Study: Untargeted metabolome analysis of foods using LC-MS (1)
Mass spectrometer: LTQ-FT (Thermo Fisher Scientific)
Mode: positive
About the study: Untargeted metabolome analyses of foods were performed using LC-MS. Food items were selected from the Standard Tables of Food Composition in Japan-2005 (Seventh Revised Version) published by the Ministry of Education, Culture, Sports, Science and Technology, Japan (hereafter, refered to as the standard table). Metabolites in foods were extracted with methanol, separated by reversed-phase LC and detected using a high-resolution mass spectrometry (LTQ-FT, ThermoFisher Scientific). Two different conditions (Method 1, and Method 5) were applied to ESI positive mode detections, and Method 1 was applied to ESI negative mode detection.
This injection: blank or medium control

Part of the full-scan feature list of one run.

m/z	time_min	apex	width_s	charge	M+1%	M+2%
346.258	66.12	2.6e3	47	-	-	-
304.284	66.15	3.7e3	21	-	-	-
364.269	66.15	3.6e3	28	-	-	-
360.238	66.18	3.6e3	228	-	-	-
552.406	66.22	4.4e3	21	-	-	-
359.261	66.22	3.5e3	36	-	-	-
373.240	66.22	2.5e3	27	-	-	-
341.250	66.26	4.2e3	70	-	-	-
1380.960	66.32	3.5e3	12	-	-	-
394.579	66.32	3.4e3	17	-	-	-
460.341	66.32	2.8e3	25	-	-	-
502.190	66.32	2.5e3	14	-	-	-
920.659	66.32	2.3e3	12	-	-	-
364.269	66.36	3.6e3	23	-	-	-
396.259	66.36	2.4e3	11	-	-	-
373.240	66.43	2.9e3	13	-	-	-
392.264	66.43	2.5e3	44	-	-	-
613.822	66.46	3.6e3	13	-	-	-
789.169	66.53	5.3e3	11	-	-	-
552.425	66.53	4.8e3	13	-	-	-
392.287	66.53	4.3e3	96	-	-	-
394.596	66.53	4.0e3	17	-	-	-
424.947	66.53	4.0e3	15	-	-	-
355.230	66.53	3.5e3	38	-	-	-
502.208	66.53	3.1e3	17	-	-	-
460.356	66.53	3.0e3	11	-	-	-
198.185	66.57	3.2e3	74	-	-	-
552.413	66.64	4.9e3	13	-	-	-
789.152	66.64	4.8e3	11	-	-	-
424.936	66.64	3.8e3	7	-	-	-
394.585	66.64	3.7e3	25	-	-	-
502.195	66.64	2.7e3	17	-	-	-
297.242	66.68	2.5e3	34	-	-	-
789.180	66.71	4.4e3	19	-	-	-
552.433	66.71	3.9e3	31	-	-	-
249.206	66.71	3.8e3	78	-	-	-
424.939	66.75	3.3e3	25	-	-	-
396.259	66.75	2.9e3	21	-	-	-
920.678	66.75	2.7e3	28	-	-	-
266.232	66.75	2.3e3	19	-	-	-
343.266	66.78	3.7e3	91	1	32	-
392.264	66.78	2.8e3	36	-	-	-
346.258	66.88	3.6e3	38	-	-	-
394.573	66.88	3.1e3	13	-	-	-
424.923	66.88	2.7e3	13	-	-	-
311.221	66.88	2.6e3	34	-	-	-
327.271	66.88	2.3e3	34	-	-	-
690.494	66.92	5.8e3	11	-	-	-
357.245	66.92	5.0e3	166	-	-	-
552.398	66.92	3.7e3	17	-	-	-
426.288	66.92	3.4e3	38	-	-	-
396.259	66.92	2.7e3	17	1	25	-
364.269	66.96	4.1e3	30	-	-	-
325.210	66.96	2.4e3	50	-	-	-
789.158	66.99	5.0e3	52	-	-	-
1380.982	66.99	3.5e3	25	-	-	-
394.589	66.99	3.5e3	36	-	-	-
390.267	66.99	2.8e3	122	-	-	-
1104.803	66.99	2.6e3	28	-	-	-
502.199	66.99	2.6e3	6	-	-	-
266.232	67.03	2.4e3	11	-	-	-
789.142	67.06	4.5e3	17	-	-	-
424.928	67.06	3.3e3	19	-	-	-
346.258	67.10	3.2e3	21	1	27	-
373.240	67.13	3.4e3	57	-	-	-
422.256	67.13	2.7e3	61	-	-	-
376.287	67.13	2.4e3	54	-	-	-
311.221	67.17	2.3e3	21	-	-	-
789.170	67.20	4.8e3	12	-	-	-
392.264	67.20	2.7e3	33	-	-	-
613.817	67.20	2.5e3	12	-	-	-
502.207	67.20	2.3e3	21	-	-	-
343.266	67.27	4.1e3	27	-	-	-
1381.008	67.27	3.5e3	17	-	-	-
341.250	67.27	3.5e3	29	-	-	-
355.230	67.27	3.4e3	16	1	26	-
920.695	67.27	2.6e3	16	-	-	-
424.944	67.27	2.5e3	27	-	-	-
297.242	67.27	2.3e3	23	-	-	-
440.267	67.30	3.8e3	90	-	-	-
502.199	67.30	3.0e3	10	-	-	-
552.432	67.34	4.6e3	29	-	-	-
359.261	67.34	3.5e3	98	-	-	-
394.598	67.34	2.9e3	21	-	-	-
613.778	67.37	5.0e3	11	-	-	-
1380.977	67.41	3.8e3	29	-	-	-
394.587	67.41	3.7e3	44	-	-	-
390.267	67.44	2.9e3	15	-	-	-
360.238	67.48	3.5e3	122	-	-	-
355.229	67.48	3.5e3	15	-	-	-
920.678	67.48	2.9e3	42	-	-	-
502.195	67.48	2.4e3	17	-	-	-
311.221	67.48	2.4e3	15	-	-	-
346.258	67.52	3.2e3	13	-	-	-
552.406	67.52	2.8e3	19	-	-	-
373.240	67.58	3.7e3	45	-	-	-
249.206	67.58	3.0e3	33	-	-	-
422.256	67.58	2.3e3	8	-	-	-
311.221	67.62	3.3e3	14	-	-	-
613.782	67.65	4.5e3	23	-	-	-
355.230	67.65	3.6e3	8	-	-	-
346.258	67.65	3.3e3	8	-	-	-
396.259	67.65	2.8e3	37	-	-	-
343.266	67.68	3.7e3	25	-	-	-
341.250	67.72	4.3e3	21	-	-	-
460.355	67.76	2.6e3	23	-	-	-
552.422	67.79	4.5e3	27	-	-	-
394.592	67.79	3.7e3	50	-	-	-
327.271	67.79	2.8e3	33	-	-	-
502.201	67.79	2.4e3	8	-	-	-
394.592	67.82	3.8e3	67	-	-	-
424.951	67.82	3.5e3	33	-	-	-
440.267	67.82	2.9e3	12	-	-	-
198.185	67.82	2.9e3	43	-	-	-
502.213	67.82	2.7e3	14	-	-	-
297.242	67.82	2.4e3	33	-	-	-
376.287	67.82	2.3e3	23	-	-	-
789.194	67.86	3.9e3	16	-	-	-
355.229	67.86	3.7e3	12	-	-	-
346.258	67.89	3.3e3	14	-	-	-
422.256	67.89	2.4e3	50	-	-	-
392.264	67.96	2.9e3	52	1	26	-
325.201	67.96	2.6e3	14	-	-	-
394.588	67.96	2.3e3	25	-	-	-
789.149	67.99	5.4e3	10	-	-	-
424.934	67.99	4.2e3	10	-	-	-
394.582	67.99	4.0e3	10	-	-	-
502.196	67.99	3.0e3	10	-	-	-
460.345	67.99	2.9e3	12	-	-	-
198.185	67.99	2.5e3	35	-	-	-
346.258	68.06	3.3e3	14	-	-	-
341.250	68.10	3.8e3	16	-	-	-
552.422	68.13	4.6e3	58	-	-	-
424.943	68.13	3.1e3	45	-	-	-
311.221	68.13	2.6e3	16	-	-	-
502.204	68.13	2.5e3	70	-	-	-
460.354	68.13	2.4e3	39	-	-	-
396.259	68.13	2.3e3	16	-	-	-
249.206	68.16	3.4e3	44	-	-	-
1380.998	68.16	3.3e3	43	-	-	-
325.210	68.16	2.5e3	23	-	-	-
364.269	68.20	4.2e3	74	-	-	-
390.267	68.20	3.5e3	56	-	-	-
424.939	68.20	2.4e3	23	-	-	-
327.271	68.20	2.4e3	29	-	-	-
552.410	68.23	2.5e3	19	-	-	-
613.800	68.27	5.8e3	58	-	-	-
392.287	68.30	4.0e3	33	-	-	-
355.230	68.30	3.7e3	35	-	-	-
396.259	68.30	2.5e3	72	-	-	-
346.258	68.34	3.4e3	25	-	-	-
297.242	68.34	2.3e3	11	-	-	-
789.184	68.37	4.1e3	15	-	-	-
373.240	68.37	3.6e3	34	-	-	-
552.438	68.37	3.3e3	17	-	-	-
311.221	68.37	2.7e3	21	-	-	-
343.266	68.41	4.1e3	43	-	-	-
359.261	68.41	3.7e3	27	1	25	-
327.271	68.41	2.4e3	11	-	-	-
325.210	68.41	2.3e3	11	-	-	-
424.947	68.44	3.6e3	52	-	-	-
1104.828	68.48	2.5e3	19	-	-	-
394.596	68.51	3.1e3	42	-	-	-
359.261	68.55	3.4e3	8	-	-	-
440.267	68.55	3.4e3	52	-	-	-
394.586	68.55	2.8e3	21	-	-	-
422.256	68.55	2.4e3	15	-	-	-
690.506	68.58	5.5e3	13	-	-	-
613.785	68.58	5.5e3	12	-	-	-
789.153	68.58	4.4e3	15	-	-	-
343.266	68.58	3.9e3	19	-	-	-
552.410	68.58	3.0e3	19	-	-	-
424.929	68.58	2.5e3	13	-	-	-
394.583	68.58	2.4e3	15	-	-	-
424.935	68.58	2.3e3	19	-	-	-
355.230	68.61	3.6e3	17	-	-	-
394.298	68.61	2.7e3	96	-	-	-
424.943	68.69	4.1e3	12	-	-	-
460.357	68.69	3.0e3	36	-	-	-
552.438	68.72	4.0e3	30	-	-	-
394.601	68.72	3.3e3	44	-	-	-
424.954	68.72	3.1e3	66	-	-	-
789.193	68.76	4.5e3	15	-	-	-
460.368	68.76	2.5e3	34	-	-	-
392.264	68.79	3.0e3	56	-	-	-
422.293	68.79	2.8e3	61	-	-	-
920.687	68.79	2.6e3	76	-	-	-
325.210	68.79	2.6e3	23	-	-	-
394.595	68.83	3.2e3	17	-	-	-
249.206	68.83	3.2e3	23	-	-	-
297.242	68.86	2.3e3	17	-	-	-
346.258	68.90	4.7e3	25	-	-	-
789.167	68.90	4.6e3	61	-	-	-
311.221	68.90	3.1e3	32	-	-	-
613.829	68.93	2.4e3	21	-	-	-
920.712	68.93	2.4e3	28	-	-	-
613.820	68.97	5.6e3	13	-	-	-
424.956	68.97	3.1e3	13	-	-	-
394.602	68.97	2.8e3	13	-	-	-
327.271	69.00	2.6e3	36	-	-	-
